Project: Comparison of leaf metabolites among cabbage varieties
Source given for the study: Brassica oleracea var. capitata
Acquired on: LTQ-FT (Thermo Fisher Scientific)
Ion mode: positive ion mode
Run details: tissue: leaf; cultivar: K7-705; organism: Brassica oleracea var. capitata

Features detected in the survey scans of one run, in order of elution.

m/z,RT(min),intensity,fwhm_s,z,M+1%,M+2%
1119.650,27.25,1.6e4,166,-,-,-
834.406,27.25,1.2e4,43,-,-,-
687.496,27.25,8.8e3,17,-,-,-
309.997,27.28,1.8e4,107,-,-,-
1147.754,27.28,1.5e4,15,-,-,-
381.035,27.31,3.3e4,24,-,-,-
382.029,27.31,2.7e4,11,-,-,-
640.286,27.31,8.9e3,39,-,-,-
1121.731,27.34,1.6e4,46,-,-,-
812.418,27.34,1.3e4,30,-,-,-
469.339,27.34,7.6e3,46,-,-,-
702.506,27.38,1.0e4,47,-,-,-
376.020,27.38,1.0e4,31,-,-,-
142.097,27.38,7.3e3,31,-,-,-
818.395,27.41,1.0e4,15,-,-,-
843.453,27.41,8.0e3,13,-,-,-
559.341,27.41,7.4e3,18,-,-,-
610.274,27.46,2.2e4,55,-,-,-
239.211,27.46,8.2e3,22,-,-,-
224.185,27.49,2.0e4,26,-,-,-
1102.622,27.49,1.0e4,135,-,-,-
811.440,27.49,7.5e3,26,-,-,-
391.284,27.53,1.1e4,64,-,-,-
235.173,27.53,7.8e3,71,-,-,-
495.114,27.62,1.3e4,51,-,-,-
249.206,27.67,2.2e4,29,-,-,-
198.185,27.67,1.4e4,20,-,-,-
493.117,27.67,1.1e4,133,-,-,-
379.043,27.67,1.0e4,40,-,-,-
235.186,27.67,7.0e3,62,-,-,-
539.626,27.74,1.4e4,19,-,-,-
657.265,27.74,9.2e3,44,-,-,-
381.035,27.77,3.3e4,40,-,-,-
269.812,27.77,9.9e3,23,-,-,-
380.022,27.80,2.2e4,311,-,-,-
812.420,27.80,1.4e4,15,-,-,-
324.207,27.80,1.3e4,112,-,-,-
833.517,27.83,1.3e4,100,-,-,-
359.747,27.83,1.1e4,15,-,-,-
713.512,27.83,8.9e3,15,-,-,-
